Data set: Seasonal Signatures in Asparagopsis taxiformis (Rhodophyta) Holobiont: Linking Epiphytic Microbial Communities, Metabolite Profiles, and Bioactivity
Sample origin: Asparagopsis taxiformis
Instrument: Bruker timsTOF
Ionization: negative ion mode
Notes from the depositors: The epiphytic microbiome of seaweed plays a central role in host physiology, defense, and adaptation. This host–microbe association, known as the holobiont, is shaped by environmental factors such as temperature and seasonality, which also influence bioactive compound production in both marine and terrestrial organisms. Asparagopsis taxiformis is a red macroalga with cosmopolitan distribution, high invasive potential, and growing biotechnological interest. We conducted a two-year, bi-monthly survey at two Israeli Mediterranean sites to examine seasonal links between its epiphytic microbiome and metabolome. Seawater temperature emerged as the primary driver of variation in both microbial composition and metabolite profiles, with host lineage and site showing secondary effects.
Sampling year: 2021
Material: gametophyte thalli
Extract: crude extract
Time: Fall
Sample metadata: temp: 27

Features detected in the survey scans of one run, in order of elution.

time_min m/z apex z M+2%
5.81 184.8636 1.5e3 - -
5.83 431.0471 2.8e3 - -
5.83 525.0166 2.1e3 - -
5.85 100.9859 2.2e3 - -
5.85 380.9424 2.0e3 - -
5.85 161.1004 1.8e3 - -
5.88 400.8680 3.9e3 - -
5.88 253.0930 1.7e3 - -
5.88 310.8780 1.4e3 - -
5.90 244.9059 1.9e3 - -
5.93 172.8430 1.7e3 - -
5.93 226.8307 1.3e3 - -
5.97 167.1079 1.8e3 - -
5.97 164.8991 1.2e3 - -
5.99 235.1013 2.0e3 - -
6.04 484.6438 4.4e3 - -
6.04 171.1391 3.7e3 - -
6.04 488.6388 2.6e3 - -
6.04 255.1603 2.6e3 - -
6.04 248.8146 2.5e3 - -
6.04 162.9601 2.1e3 - -
6.04 440.8606 1.6e3 - -
6.06 534.5864 3.0e3 - -
6.06 320.7733 2.4e3 - -
6.06 114.9341 1.6e3 - -
6.09 526.5956 3.2e3 - -
6.11 530.5509 3.5e3 - -
6.11 209.1550 1.6e3 - -
6.11 244.8753 1.3e3 - -
6.14 330.7437 2.8e3 - -
6.17 575.5043 4.3e3 - -
6.17 578.4971 4.3e3 - -
6.17 332.7415 2.3e3 - -
6.19 622.4879 4.4e3 - -
6.19 382.9584 2.4e3 - -
6.19 255.0464 2.1e3 - -
6.22 616.4923 4.2e3 - -
6.22 180.8421 2.1e3 - -
6.22 178.8442 2.0e3 - -
6.24 566.5087 4.6e3 - -
6.24 248.7560 2.5e3 - -
6.24 614.4943 1.8e3 - -
6.26 254.7497 2.2e3 - -
6.26 241.2172 1.6e3 - -
6.28 153.1285 3.3e3 - -
6.28 352.2131 3.3e3 - -
6.31 294.9039 4.6e3 - -
6.31 312.9143 3.2e3 - -
6.31 251.1323 3.1e3 - -
6.32 524.5489 3.7e3 - -
6.32 522.5504 3.2e3 - -
6.32 456.6395 2.9e3 - -
6.32 624.4964 2.6e3 - -
6.32 454.6416 2.4e3 - -
6.32 269.2124 2.1e3 - -
6.32 458.6367 2.1e3 - -
6.32 626.4959 2.0e3 - -
6.36 239.0598 3.7e3 - -
6.36 350.8705 1.6e3 - -
6.38 534.8206 1.6e3 - -
6.38 310.8778 1.3e3 - -
6.41 288.7787 1.4e3 - -
6.43 204.9132 2.4e3 - -
6.50 397.2601 1.7e3 - -
6.51 188.9055 1.9e3 - -
6.51 136.8775 1.7e3 - -
6.55 669.3158 3.7e3 - -
6.55 228.8132 3.1e3 - -
6.55 178.8441 2.8e3 - -
6.55 180.8423 2.7e3 - -
6.55 138.8752 2.2e3 - -
6.55 120.9094 1.5e3 - -
6.57 230.8111 2.9e3 - -
6.57 240.7922 1.8e3 - -
6.59 444.7117 4.6e3 - -
6.61 448.7075 4.4e3 - -
6.61 430.6962 4.0e3 - -
6.61 384.6906 4.0e3 - -
6.61 388.6864 4.0e3 - -
6.61 434.6916 3.9e3 - -
6.61 172.8432 1.8e3 - -
6.65 265.1084 4.4e3 - -
6.65 480.9702 4.2e3 - -
6.65 145.0506 3.3e3 - -
6.65 571.2166 3.2e3 - -
6.65 700.4092 3.1e3 - -
6.65 706.4024 3.0e3 - -
6.65 425.1581 2.5e3 - -
6.65 513.0772 2.3e3 - -
6.65 467.0895 2.1e3 - -
6.68 236.7552 4.1e3 - -
6.68 160.8430 3.8e3 - -
6.68 242.7493 3.5e3 - -
6.68 422.6693 2.6e3 - -
6.70 424.6668 3.1e3 - -
6.70 426.6649 2.3e3 - -
6.70 162.8407 2.2e3 - -
6.70 350.2333 1.9e3 - -
6.70 337.1451 1.9e3 - -
6.72 367.2156 3.3e3 - -
6.72 334.2061 3.2e3 - -
6.75 479.2420 2.2e3 - -
6.75 468.7333 1.8e3 - -
6.77 514.6813 4.0e3 - -
6.77 553.2689 2.4e3 - -
6.79 510.6858 4.2e3 - -
6.81 711.1915 2.3e3 - -
6.81 136.8773 1.4e3 - -
6.83 323.2233 3.0e3 - -
6.83 767.4070 2.2e3 - -
6.83 114.9341 1.8e3 - -
6.84 429.2973 2.9e3 - -
6.86 194.9059 1.2e3 - -
6.92 563.2687 3.5e3 - -
6.92 435.1438 3.0e3 - -
6.92 284.8409 2.9e3 - -
6.92 288.8365 2.6e3 - -
6.92 365.2333 2.1e3 - -
6.94 271.1400 4.4e3 - -
6.94 457.1251 4.4e3 - -
6.94 541.2872 3.7e3 - -
6.94 293.2122 1.8e3 - -
6.94 184.8636 1.6e3 - -
6.96 117.9287 3.6e3 - -
6.96 424.6679 2.7e3 - -
6.96 342.2649 2.0e3 - -
6.98 351.2210 4.5e3 - -
7.01 274.1811 3.4e3 - -
7.03 305.2154 4.6e3 - -
7.03 367.2490 2.7e3 - -
7.03 329.2703 1.9e3 - -
7.06 637.2867 3.9e3 1 -
7.06 659.2684 3.8e3 - -
7.06 705.2118 2.3e3 - -
7.06 717.1387 2.3e3 - -
7.06 392.2470 2.0e3 - -
7.06 635.2243 1.9e3 - -
7.08 613.2431 3.1e3 - -
7.10 297.2435 3.1e3 - -
7.10 379.2490 2.7e3 - -
7.10 657.1963 2.4e3 - -
7.10 659.1922 2.2e3 - -
7.10 705.2933 2.1e3 - -
7.10 228.8130 1.8e3 - -
7.13 353.2006 4.4e3 - -
7.13 182.8252 1.6e3 - -
7.13 618.6741 1.6e3 - -
7.17 126.9360 2.4e3 - -
7.17 531.3174 2.3e3 - -
7.19 449.1588 2.5e3 - -
7.21 397.2273 3.0e3 - -
7.21 471.1416 2.8e3 - -
7.21 134.8947 2.8e3 - -
7.21 162.9600 1.2e3 - -
7.22 741.3725 2.3e3 - -
7.22 128.9330 1.8e3 - -
7.22 359.2623 1.4e3 - -
7.22 181.1346 1.2e3 - -
7.26 249.1856 2.5e3 - -
7.26 294.9036 1.8e3 - -
7.26 334.8970 1.8e3 - -
7.28 295.2283 2.9e3 - -
7.28 443.2078 1.7e3 - -
7.30 230.8114 1.3e3 - -
7.30 204.9135 1.1e3 - -
7.32 509.2890 2.5e3 - -
7.32 319.2306 1.6e3 - -
7.32 312.9140 1.3e3 - -
7.37 469.2819 1.6e3 - -
7.37 299.2593 1.5e3 - -
7.37 719.3112 1.1e3 - -
7.39 689.3513 3.8e3 - -
7.39 287.2230 2.4e3 - -
7.39 283.2279 2.1e3 - -
7.42 225.1861 3.8e3 - -
7.42 485.2804 3.6e3 - -
7.42 538.2785 2.0e3 - -
7.42 227.2018 1.3e3 - -
7.44 693.1905 4.6e3 - -
7.44 379.1919 3.8e3 - -
7.44 463.1742 1.9e3 - -
7.46 683.3309 4.4e3 - -
7.46 378.2318 2.6e3 - -
7.46 463.2917 2.5e3 - -
7.46 485.1560 2.2e3 - -
7.46 523.3104 2.1e3 - -
7.46 743.1733 1.6e3 - -
7.46 253.2173 1.5e3 - -
7.48 670.9756 1.6e3 - -
7.49 606.9977 3.2e3 - -
7.49 653.3012 2.9e3 - -
7.49 764.9206 1.4e3 - -
7.49 608.9951 1.3e3 - -
7.51 457.7406 1.4e3 - -
7.53 625.3360 3.0e3 - -
7.53 671.1617 2.6e3 - -
7.53 449.3270 2.2e3 - -
7.53 595.0444 2.1e3 - -
7.53 124.9243 1.2e3 - -
7.55 280.8284 3.6e3 - -
7.55 313.2389 2.3e3 - -
7.55 282.8264 1.8e3 - -
7.55 371.3157 1.7e3 - -
7.57 278.8303 2.0e3 - -
7.57 456.8657 1.8e3 - -
7.57 188.9054 1.2e3 - -
7.57 126.9211 1.2e3 - -
7.60 369.3007 3.6e3 - -
7.60 452.2780 3.4e3 - -
7.60 719.3676 3.3e3 - -
7.60 240.7924 3.0e3 - -
7.62 182.8249 1.4e3 - -
7.66 478.2936 2.3e3 - -
7.66 659.2864 2.1e3 - -
7.66 570.9168 1.7e3 - -
7.67 393.2638 4.3e3 - -
7.69 480.3081 1.5e3 - -
7.71 556.3244 2.1e3 - -
7.73 371.3165 3.2e3 - -
7.75 804.8488 1.4e3 - -
7.77 425.2577 4.1e3 - -
7.77 513.3335 2.2e3 - -
7.77 395.2801 1.7e3 - -
7.78 321.2113 3.8e3 - -
7.78 368.3166 3.2e3 - -
7.80 753.3290 3.2e3 - -
7.80 357.2540 3.1e3 - -
7.82 263.1652 2.8e3 - -
7.82 469.2848 2.8e3 - -
7.82 644.9908 1.5e3 - -
7.82 722.8828 1.5e3 - -
7.84 184.8636 2.4e3 - -
7.86 580.3620 4.7e3 - -
7.86 609.0137 4.2e3 - -
7.86 299.2594 2.2e3 - -
7.86 711.2014 1.7e3 - -
7.90 481.3072 4.5e3 - -
7.90 309.2436 3.9e3 - -
7.90 276.7993 3.2e3 - -
7.90 610.9062 2.9e3 - -
7.90 540.3674 2.8e3 - -
7.92 572.9327 3.5e3 - -
7.92 608.9084 3.2e3 - -
7.98 242.7901 3.4e3 - -
7.98 309.2050 3.1e3 - -
7.98 301.2168 2.1e3 - -
8.01 571.2494 4.0e3 - -
8.01 535.2859 3.5e3 - -
8.01 549.2808 3.0e3 - -
8.01 253.0929 3.0e3 - -
8.01 573.3253 2.9e3 - -
8.01 619.2346 2.9e3 - -
8.01 339.2358 1.3e3 - -
8.03 490.8268 2.2e3 - -
8.06 383.1745 2.1e3 - -
8.06 421.1484 1.3e3 - -
8.08 411.1402 3.4e3 - -
8.08 433.1221 2.9e3 - -
8.08 419.1511 2.4e3 - -
8.11 250.1451 4.1e3 - -
8.11 742.2350 2.5e3 - -
8.11 443.3015 1.7e3 - -
8.13 857.4743 4.5e3 1 -
8.13 797.4537 3.7e3 - -
8.15 637.3354 3.0e3 - -
8.15 528.1835 2.5e3 - -
8.15 327.2907 1.8e3 - -
8.18 517.2847 1.6e3 - -
8.22 461.3298 3.2e3 - -
8.22 165.0410 3.1e3 - -
8.22 669.3858 2.0e3 - -
8.24 525.3246 4.0e3 - -
8.24 770.8844 2.6e3 - -
8.24 740.9683 1.3e3 - -
8.26 666.0593 3.8e3 - -
8.26 480.3088 3.5e3 - -
8.26 493.2986 2.6e3 - -
8.26 429.2467 2.3e3 - -
8.26 768.8717 1.7e3 - -
8.28 311.2592 3.3e3 - -
8.31 405.2861 1.9e3 - -
8.33 583.5121 2.8e3 - -
8.33 559.4208 1.5e3 - -
8.33 134.9731 1.2e3 - -
8.36 506.3244 4.0e3 - -
8.36 354.2253 2.6e3 - -
8.36 331.2865 1.8e3 - -
8.38 443.1411 2.3e3 - -
8.40 582.3772 2.6e3 - -
8.43 456.2296 3.7e3 - -
8.43 465.2239 1.2e3 - -
8.45 691.2862 1.7e3 - -
8.45 345.2828 1.6e3 - -
8.45 782.8876 1.5e3 - -
8.45 523.2721 1.5e3 - -
8.47 429.6907 4.3e3 - -
8.47 571.5125 2.9e3 - -
8.47 221.1548 1.1e3 - -
8.50 453.0649 4.1e3 - -
8.50 723.4717 3.7e3 - -
8.50 473.0489 3.2e3 - -
8.50 511.3266 2.0e3 - -
8.52 664.9344 1.9e3 - -
8.54 754.9078 4.3e3 - -
8.54 626.9619 3.8e3 - -
8.54 752.9104 3.0e3 - -
8.54 756.9056 2.1e3 - -
8.54 752.8777 1.9e3 - -
8.54 844.8468 1.7e3 - -
8.54 403.2885 1.7e3 - -
8.57 525.3427 4.0e3 1 -
8.57 718.9317 2.9e3 - -
8.57 716.9347 2.3e3 - -
8.57 846.8436 1.9e3 - -
8.59 638.9375 3.9e3 - -
8.59 636.9405 3.9e3 - -
8.59 433.3320 3.7e3 - -
8.59 600.9644 2.6e3 - -
8.59 495.3150 1.6e3 - -
8.59 130.9443 1.3e3 - -
8.61 619.4623 4.6e3 - -
8.61 637.0084 3.7e3 - -
8.63 339.2360 1.5e3 - -
8.65 824.8102 4.6e3 - -
8.65 427.3795 4.0e3 - -
8.65 822.8136 3.5e3 - -
8.65 790.8314 2.7e3 - -
8.65 533.0291 2.3e3 - -
8.65 468.2332 1.9e3 - -
8.68 892.8327 2.2e3 - -
8.68 826.8085 2.1e3 - -
8.70 337.2748 1.8e3 - -
8.70 810.9259 1.4e3 - -
8.70 489.2682 1.2e3 - -
8.72 468.2332 1.9e3 - -
8.72 127.0015 1.1e3 - -
8.75 365.2184 2.4e3 - -
8.75 172.9581 1.3e3 - -
8.78 522.3840 3.0e3 - -
8.78 525.1045 2.2e3 - -
8.78 527.1017 1.5e3 - -
8.80 467.2317 4.3e3 - -
8.80 341.2698 4.3e3 - -
8.80 501.0827 1.8e3 - -
8.83 428.3376 4.1e3 - -
8.83 350.3059 3.6e3 - -
8.83 542.4058 3.3e3 - -
8.83 368.3174 2.0e3 - -
8.83 476.2753 1.5e3 - -
8.86 672.2931 3.0e3 - -
8.86 297.2435 1.8e3 - -
8.86 154.9472 1.5e3 - -
8.88 756.9232 1.6e3 - -
8.91 671.3778 4.2e3 - -
8.91 271.2281 2.5e3 - -
8.91 666.9511 2.0e3 - -
8.91 429.3390 1.4e3 - -
8.94 255.7736 4.6e3 - -
8.94 896.5412 4.4e3 - -
8.94 295.2254 4.4e3 - -
8.94 313.1918 4.4e3 - -
8.94 256.0665 4.1e3 - -
8.94 798.8815 3.8e3 - -
8.94 628.9769 3.8e3 - -
8.94 658.2772 3.7e3 - -
8.94 800.8789 2.9e3 - -
8.94 836.8543 2.3e3 - -
8.94 834.8579 2.0e3 - -
8.94 475.1472 1.8e3 - -
8.94 236.1054 1.3e3 - -
8.97 238.9120 4.4e3 - -
8.97 897.8108 3.6e3 1 -
8.97 675.0003 3.6e3 - -
8.97 345.0719 3.5e3 - -
8.97 495.3178 2.5e3 - -
8.97 766.9353 2.4e3 - -
8.97 353.2155 2.4e3 - -
8.97 411.2576 2.3e3 - -
8.97 355.3216 2.2e3 - -
8.97 525.2118 1.6e3 - -
8.97 237.9162 1.3e3 - -
9.00 447.2364 3.0e3 - -
9.00 670.9686 2.3e3 - -
9.00 937.4154 1.8e3 - -
9.00 943.3734 1.8e3 - -
9.03 672.9709 2.1e3 - -
9.03 802.9118 1.3e3 - -
9.07 411.1694 3.1e3 - -
9.07 469.2308 1.5e3 - -
9.13 303.2329 4.3e3 - -
9.13 576.4302 4.2e3 - -
9.13 811.4668 4.0e3 1 -
9.13 124.9244 2.7e3 - -
9.13 425.1849 1.9e3 - -
9.13 489.1893 1.6e3 - -
9.16 755.6395 4.3e3 - -
9.16 816.9101 3.8e3 - -
9.16 587.4535 3.3e3 - -
9.16 689.5209 2.5e3 - -
9.19 126.9207 2.9e3 - -
